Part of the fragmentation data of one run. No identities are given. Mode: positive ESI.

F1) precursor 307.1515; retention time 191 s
#peak_mz	rel. int.
307.150	999
235.146	145
122.063	129
247.085	126
151.035	123
154.013	123
185.046	118
245.125	115
249.151	112
305.130	110
136.987	107
129.069	102
102.033	88
97.099	85
290.135	80
295.088	80
289.194	74
268.097	55
305.245	55
178.973	47
132.831	33

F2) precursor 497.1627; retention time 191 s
#peak_mz	rel. int.
497.160	999
107.048	515
203.162	406
487.461	369
479.798	363
493.955	339
170.116	333
211.072	333
281.152	333
353.915	321
171.067	315
269.147	315
426.135	315
219.118	309
167.062	303
149.097	297
300.159	297
279.084	291
147.111	285
151.033	285
325.180	285
345.127	285
415.253	285
416.889	285
396.912	279
249.107	272
249.132	272
389.199	272
229.095	266
286.988	266
181.048	260
299.158	260
380.703	260
103.034	254
149.058	254
187.120	254

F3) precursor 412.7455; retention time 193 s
#peak_mz	rel. int.
404.224	999
411.238	705
412.742	558
353.099	488
384.253	472
395.280	472
221.040	457
243.116	457
155.095	449
199.129	449
318.159	434
329.063	434
160.048	426
373.069	418
240.128	410
274.139	403
404.725	403
411.193	403
353.152	395
403.205	395
171.065	387
247.149	356
384.744	356
181.050	349
241.141	341
267.179	341
317.081	333
385.736	333
396.179	325
369.962	318
405.241	318
284.187	310

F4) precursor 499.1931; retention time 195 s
#peak_mz	rel. int.
499.193	999
379.186	79
479.173	78
297.119	65
317.170	65
495.681	65
107.048	63
487.773	63
133.081	62
234.076	62
189.167	60
209.078	60
321.180	60
321.701	60
153.066	59
135.079	58
497.197	57
331.108	55
459.768	55
173.127	54
245.128	54
247.107	54
457.033	54
492.253	54
223.155	52
497.117	52
445.221	51
496.199	51
459.287	50
465.341	50
171.096	49
191.071	49
229.055	49
316.168	49
115.039	48
388.214	48

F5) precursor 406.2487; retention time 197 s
#peak_mz	rel. int.
406.253	999
221.137	936
327.217	408
395.751	396
265.172	383
155.094	371
146.096	358
181.085	358
243.149	352
227.168	339
385.228	339
189.131	333
404.228	327
161.125	320
177.108	320
255.053	320
368.017	320
361.271	314
400.034	314
395.216	308
199.120	302
340.129	295
347.182	295
403.677	295
109.057	289
207.046	289
404.116	289
404.192	289
233.151	283
113.870	276
386.256	276
388.143	264
150.837	258
95.047	245
183.067	245
294.172	245

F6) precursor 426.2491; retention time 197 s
#peak_mz	rel. int.
417.243	999
426.253	610
417.742	485
223.074	407
270.095	353
302.691	353
207.044	335
262.132	329
380.431	329
411.159	329
395.719	323
415.253	323
232.132	311
416.223	305
417.694	299
424.653	299
240.100	287
418.251	287
177.107	275
277.185	275
215.083	269
406.747	269
263.151	263
288.034	263
375.167	263
211.135	257
305.145	257
409.334	257
423.362	257
424.196	257
323.066	251
381.235	251
315.665	245
269.111	239
278.070	239

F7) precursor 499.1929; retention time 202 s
#peak_mz	rel. int.
151.036	999
185.078	871
313.094	337
295.080	221
499.198	217
125.059	169
314.098	152
169.050	148
296.087	122
123.045	119
424.239	119
333.064	117
497.499	117
89.005	115
131.929	113
112.993	111
109.017	106
152.042	106
139.079	104
243.135	104
461.173	104
497.246	104
153.048	102
249.006	102
402.019	100
467.223	100
247.129	98
329.110	98
467.752	96
300.183	93
151.066	89
103.141	87
93.032	85
203.046	85
287.085	85
497.317	82

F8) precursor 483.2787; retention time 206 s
#peak_mz	rel. int.
483.275	999
480.211	379
481.232	373
481.280	335
444.888	324
279.140	318
265.161	307
307.177	302
166.099	296
335.186	296
469.415	296
166.078	291
404.256	285
257.069	280
276.149	280
481.321	280
162.906	274
465.255	269
324.118	263
157.088	258
210.110	252
439.244	252
464.170	252
146.050	247
302.124	241
370.227	241
396.880	241
448.147	241
165.187	236
298.681	236
345.756	236
137.057	230
254.135	230
354.012	230
177.114	225
187.100	225

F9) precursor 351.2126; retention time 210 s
#peak_mz	rel. int.
351.213	999
349.183	240
236.099	230
289.097	193
250.097	186
135.047	183
297.187	173
164.017	169
309.165	159
292.169	152
111.982	149
289.129	149
235.100	146
304.925	146
271.122	142
248.947	139
293.132	139
349.009	139
200.127	135
232.056	135
296.077	135
109.028	132
143.100	132
211.211	132
147.096	125
263.038	125
247.085	119
289.072	119
202.250	115
291.109	112
264.055	108
212.047	102
251.989	91
335.185	85
273.813	81
293.170	75

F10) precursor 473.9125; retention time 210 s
#peak_mz	rel. int.
472.249	999
466.919	965
471.898	856
473.912	755
379.880	588
472.287	563
436.662	521
459.252	521
385.791	512
181.053	504
335.101	495
459.931	495
217.096	445
471.759	445
306.167	436
421.763	428
472.241	428
465.435	420
462.290	411
394.205	395
413.273	386
461.212	378
279.143	369
343.182	369
388.132	369
435.266	369
467.933	369
332.117	361
472.273	361
95.045	353
415.270	353
455.272	353

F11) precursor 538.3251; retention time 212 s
#peak_mz	rel. int.
221.136	999
199.127	472
404.652	452
257.286	404
353.212	404
446.216	404
503.256	397
509.753	390
523.267	390
419.256	383
472.287	383
536.285	383
241.202	370
287.180	363
431.165	363
506.259	363
517.931	363
500.991	356
444.213	349
343.099	342
193.153	336
239.154	336
366.354	336
518.276	336
523.594	336
144.075	329
354.300	329
441.259	329
113.092	322
121.082	315
193.079	315
253.115	315
278.097	315
310.182	315
375.229	315
527.305	308

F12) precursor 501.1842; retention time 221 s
#peak_mz	rel. int.
441.152	999
442.154	216
443.159	127
283.107	86
131.046	85
290.155	77
257.114	73
277.119	70
316.104	70
184.070	66
199.182	64
270.140	62
458.178	62
109.051	60
250.097	60
319.908	60
333.159	60
251.093	59
144.073	55
181.897	55
194.989	55
382.149	55
417.263	55
209.110	53
305.140	53
167.031	51
213.993	51
445.535	51
457.016	51
155.067	49
398.380	49
426.279	49
431.149	48
267.169	47
442.541	47
483.086	47

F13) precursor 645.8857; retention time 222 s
#peak_mz	rel. int.
645.892	999
133.086	917
309.184	772
644.347	744
644.201	617
529.325	608
644.152	608
618.076	572
156.112	563
144.068	545
445.203	526
604.189	526
487.189	518
590.425	518
642.140	508
385.114	500
428.253	500
504.304	500
188.098	490
287.182	490
441.784	490
560.336	490
494.791	481
626.227	481
642.336	481
623.511	472
221.140	463
441.265	463
615.556	463
346.078	454
643.394	454
149.055	445
486.302	445
537.206	445
213.130	436
228.123	436

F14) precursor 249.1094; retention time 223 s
#peak_mz	rel. int.
249.110	999
247.073	181
176.067	108
110.034	100
161.889	88
119.087	85
133.074	83
133.102	83
233.167	83
116.994	80
211.135	78
133.053	75
221.078	73
109.098	71
135.111	71
168.976	71
170.087	70
191.104	68
220.097	68
233.130	66
247.123	66
247.201	66
202.122	65
123.041	63
177.122	61
209.966	57
219.103	57
124.942	53
213.118	50
232.071	48
181.857	47
234.140	45

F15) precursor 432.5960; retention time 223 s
#peak_mz	rel. int.
177.107	999
221.138	401
175.081	395
190.123	371
133.085	365
199.122	347
324.140	341
175.102	311
186.111	305
280.075	305
379.070	305
400.130	305
243.149	299
265.167	293
181.047	287
416.162	275
324.233	269
371.100	269
415.262	269
227.267	257
308.186	257
235.802	251
343.167	251
353.219	251
189.087	245
389.057	245
395.300	245
189.011	239
377.236	239
390.087	239
259.150	233
359.119	233
407.255	233
155.099	227

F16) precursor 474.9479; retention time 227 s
#peak_mz	rel. int.
265.161	999
177.109	993
221.133	845
199.123	759
243.149	703
413.270	672
210.109	635
102.064	598
133.085	561
397.233	518
473.300	389
356.130	376
287.173	364
188.099	358
266.165	358
230.147	351
320.040	333
364.706	333
426.270	333
474.941	333
221.025	327
233.136	327
344.211	327
251.077	321
257.813	321
292.846	321
327.210	321
373.888	321
155.100	314
175.083	314
458.042	314
124.083	308
225.067	308

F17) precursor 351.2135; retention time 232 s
#peak_mz	rel. int.
351.214	999
349.197	166
147.098	67
195.061	60
285.907	59
335.196	59
191.107	57
211.121	54
277.139	53
237.112	52
291.078	52
314.736	52
331.185	52
192.063	51
285.059	48
291.194	47
317.216	47
333.198	47
348.169	47
322.197	46
189.054	45
228.047	45
106.029	42
103.071	41
204.984	41
334.304	40
309.039	39
310.195	39
171.958	37
279.160	35
292.125	35
158.987	34
337.736	31

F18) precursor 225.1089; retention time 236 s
#peak_mz	rel. int.
225.111	999
223.128	260
128.949	229
142.967	224
223.089	178
162.147	168
96.999	127
125.094	122
204.944	102

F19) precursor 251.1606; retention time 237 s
#peak_mz	rel. int.
251.159	999
212.111	157
128.049	154
249.143	151
115.963	143
128.985	140
132.950	137
137.052	131
140.015	131
235.125	123
206.028	112
234.149	101
106.062	90
164.147	78
248.915	62
240.097	36

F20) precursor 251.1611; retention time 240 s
#peak_mz	rel. int.
251.160	999
249.143	213
172.018	170
206.045	133
185.021	119
212.104	119
155.109	116
233.148	116
222.115	108
205.098	105
154.199	102
209.096	94
224.205	37
169.123	34

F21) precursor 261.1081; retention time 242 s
#peak_mz	rel. int.
261.109	999
221.123	197
253.904	151
162.966	141
93.070	128
195.011	128
168.971	123
230.114	120
196.138	118
111.038	113
259.118	113
199.070	108
167.100	102
205.161	100
179.039	95
217.862	95
196.819	90
201.159	85
234.097	85
227.144	77
178.077	61
214.098	56
256.967	49
209.131	41
159.115	38
254.062	33
196.902	23

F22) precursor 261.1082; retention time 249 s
#peak_mz	rel. int.
261.109	999
259.089	160
192.071	154
241.110	148
197.157	145
134.102	138
153.961	138
245.162	135
91.046	132
209.044	132
132.985	129
199.070	129
86.052	123
207.144	120
217.149	120
231.044	114
256.980	114
200.197	86
197.106	80
215.063	77
181.173	58
168.175	49
168.213	46

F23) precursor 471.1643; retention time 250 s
#peak_mz	rel. int.
471.162	999
469.186	237
155.097	122
387.250	122
177.058	118
452.785	118
254.142	111
258.088	111
213.115	109
256.144	105
392.169	105
469.392	103
232.129	101
280.172	101
102.065	99
133.083	97
144.078	94
209.119	94
422.932	94
455.206	92
261.179	90
177.106	86
433.408	86
455.138	86
293.088	80
366.259	78
227.132	76
351.191	76
398.110	76
187.038	73
243.051	73
442.692	71
411.244	69
469.221	69
181.991	67
436.296	67

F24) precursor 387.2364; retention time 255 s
#peak_mz	rel. int.
385.191	999
387.232	593
303.090	571
350.207	571
277.202	560
139.037	538
312.787	538
371.181	538
128.074	527
293.214	527
350.181	527
213.028	516
163.073	505
227.072	505
177.127	494
367.246	494
269.170	461
228.005	450
363.139	450
183.099	439
339.223	439
357.183	439
164.112	428
369.218	428
197.112	417
329.139	417
234.067	406
247.098	406
181.047	395
279.114	395
340.121	395
385.262	395
281.973	384
337.108	384
329.204	373
253.204	351

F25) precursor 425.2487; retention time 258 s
#peak_mz	rel. int.
425.254	999
423.236	428
235.042	283
392.240	265
217.190	242
126.006	237
251.159	223
251.124	218
121.095	214
379.148	209
423.198	209
283.077	205
288.172	205
317.092	205
391.196	205
135.079	200
361.086	195
385.232	195
269.056	186
295.204	186
338.413	186
405.225	186
237.118	181
267.166	181
363.939	181
393.095	177
199.938	167
191.112	163
384.190	163
387.254	163
422.227	158
339.197	153
230.147	149
155.107	144
332.099	144
265.081	139

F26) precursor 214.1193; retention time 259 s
#peak_mz	rel. int.
214.117	999
102.988	737
136.089	494
125.981	424
110.898	363
193.087	313
164.982	91

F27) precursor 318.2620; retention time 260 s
#peak_mz	rel. int.
318.261	999
199.170	855
310.191	355
184.194	343
257.174	337
200.173	313
225.124	301
256.135	301
173.064	289
297.204	283
187.003	271
282.187	265
120.097	253
148.922	241
152.059	235
153.049	223
209.113	187
255.225	180
184.070	102

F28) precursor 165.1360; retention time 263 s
#peak_mz	rel. int.
138.122	999
137.047	437
77.978	429
112.118	421
121.067	398
144.989	398
165.138	382
140.027	351
163.072	320
146.012	312
131.068	304
135.040	289
121.102	250
139.124	172
134.068	94
137.848	70

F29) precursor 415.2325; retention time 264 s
#peak_mz	rel. int.
415.229	999
413.271	347
125.094	319
158.015	149
227.130	139
257.152	134
397.234	126
355.665	123
209.153	118
199.050	116
373.211	113
309.113	110
312.284	100
382.223	100
397.098	100
209.044	98
321.248	98
191.063	95
107.081	92
353.009	92
143.069	90
166.093	90
307.188	90
263.157	85
167.072	82
235.091	82
256.157	80
388.018	77
228.135	74
189.104	72
123.127	41
398.217	41
375.244	39

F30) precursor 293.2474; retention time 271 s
#peak_mz	rel. int.
160.131	999
276.146	474
273.209	457
253.030	449
275.168	449
188.112	432
277.215	423
161.132	406
210.125	390
279.167	381
184.072	372
277.179	372
287.150	364
291.201	364
181.195	355
135.005	339
205.161	330
267.143	322
278.250	305
291.163	271
228.120	237
173.138	161
291.292	93
287.018	42

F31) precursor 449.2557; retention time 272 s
#peak_mz	rel. int.
447.210	999
280.152	786
155.891	763
351.221	718
447.279	696
343.661	640
199.120	629
239.179	606
292.139	606
447.250	584
389.195	573
180.077	550
235.134	550
429.205	539
237.112	528
328.904	528
431.314	528
208.107	516
243.156	516
136.057	505
371.418	505
422.225	505
117.030	494
124.079	494
310.665	494
357.176	494
209.162	483
263.125	483
321.205	483
267.208	471
280.202	471
192.063	438
323.222	438
359.123	438
207.029	426
294.186	426

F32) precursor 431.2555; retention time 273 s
#peak_mz	rel. int.
217.079	999
302.034	914
327.175	914
227.126	863
414.293	829
175.083	813
401.265	779
411.237	779
312.231	762
404.949	745
161.206	728
299.167	728
413.164	728
357.161	711
370.989	711
416.300	711
243.135	694
328.021	694
429.205	694
331.193	677
353.107	660
429.246	660
177.117	643
228.186	643
221.114	626
283.195	626
402.191	609
370.146	593
367.002	576
385.658	576
209.920	525
392.311	525
386.257	508
413.212	508
342.176	474
395.269	474

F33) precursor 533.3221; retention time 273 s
#peak_mz	rel. int.
531.289	999
243.150	859
529.833	596
379.768	578
388.822	578
324.162	561
102.060	543
516.497	543
497.171	526
175.099	517
233.778	517
254.133	508
502.880	500
528.309	500
190.118	491
531.364	482
221.120	473
237.106	473
265.133	473
382.737	473
265.169	465
459.276	465
320.681	456
348.195	456
386.202	456
444.893	456
213.118	447
199.121	438
512.201	438
411.895	429

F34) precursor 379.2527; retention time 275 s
#peak_mz	rel. int.
377.223	999
226.958	560
218.000	530
210.208	520
150.063	489
309.162	479
345.242	469
139.002	459
321.255	449
260.038	438
274.188	428
97.061	418
248.087	418
319.179	418
361.272	408
149.094	398
316.235	398
193.118	377
334.100	377
317.241	367
377.109	367
125.861	357
141.086	347
227.063	347
361.238	336
255.171	326
286.816	326
261.150	316
333.137	285
326.031	265
319.275	255
363.219	255
262.212	224
263.238	184
187.068	173
269.180	122

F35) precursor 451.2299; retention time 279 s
#peak_mz	rel. int.
449.249	999
245.187	564
449.290	465
200.155	427
127.856	420
246.142	397
448.263	381
260.157	359
373.223	359
111.042	351
238.171	336
365.110	328
251.159	320
279.160	320
352.113	320
449.274	320
351.225	313
244.101	297
332.999	290
137.057	282
431.239	282
132.039	275
307.282	275
448.105	275
449.193	275
243.079	267
241.159	259
405.177	259
435.274	259
430.249	252
140.116	244
249.151	244
413.257	244
405.229	236
434.258	229
412.218	214

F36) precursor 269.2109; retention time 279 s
#peak_mz	rel. int.
267.160	999
235.216	241
134.089	221
263.080	216
183.997	204
223.146	204
184.226	200
209.116	187
225.139	171
171.075	158
175.094	158
184.029	146
158.957	142
131.080	137
267.263	137
251.156	108
225.094	92
267.124	50
209.237	37
135.019	21

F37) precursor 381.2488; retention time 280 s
#peak_mz	rel. int.
381.253	999
363.139	218
330.133	184
379.166	184
299.098	178
127.112	162
135.116	150
142.024	144
162.104	138
216.976	138
307.108	132
329.175	132
379.248	132
76.983	129
132.087	126
197.794	126
245.181	126
379.216	126
318.021	113
364.171	113
293.177	110
363.264	101
375.159	101
362.271	98
328.234	95
333.173	95
221.073	89
319.111	89
197.109	86
210.136	83
347.249	70
292.047	67
322.265	64
371.384	58
366.785	55
323.230	52

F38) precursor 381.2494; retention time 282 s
#peak_mz	rel. int.
381.253	999
276.189	456
226.128	430
278.193	421
315.202	403
227.123	394
332.999	386
336.914	386
229.098	377
252.018	377
142.026	350
379.240	307
364.209	298
217.108	289
247.126	280
298.238	272
302.158	272
343.263	254
328.093	149
320.727	114
379.183	114
253.068	105
324.237	105
315.277	88
349.243	61

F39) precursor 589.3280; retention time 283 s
#peak_mz	rel. int.
403.205	999
454.217	999
277.083	949
265.954	916
470.956	916
232.126	883
405.209	883
543.641	883
447.225	849
319.118	833
240.257	816
297.129	816
587.277	799
245.142	782
315.941	782
578.183	782
257.098	766
587.378	766
123.039	749
177.119	749
419.261	749
319.197	732
419.212	732
527.806	732
573.322	732
271.155	716
306.139	716
381.204	716
574.414	716
435.270	699
235.100	682
568.297	666
570.291	649
586.327	649
586.669	649

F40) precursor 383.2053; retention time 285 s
#peak_mz	rel. int.
381.252	999
381.205	637
321.166	587
220.085	562
294.111	562
331.189	512
324.261	487
177.048	475
282.920	475
314.203	462
226.128	437
363.245	437
193.098	425
291.153	425
381.213	425
243.163	400
347.264	400
359.187	375
223.095	362
161.125	337
253.181	337
213.086	325
381.321	300
259.830	287
341.087	275
213.039	250
327.851	212
327.253	200
237.180	187
299.074	150
211.868	62

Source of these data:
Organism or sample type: Homo sapiens
MS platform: maXis
Material: skin swab
Extract: ethanol-water (1:1)
Method: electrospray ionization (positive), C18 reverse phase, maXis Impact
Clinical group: healthy
Data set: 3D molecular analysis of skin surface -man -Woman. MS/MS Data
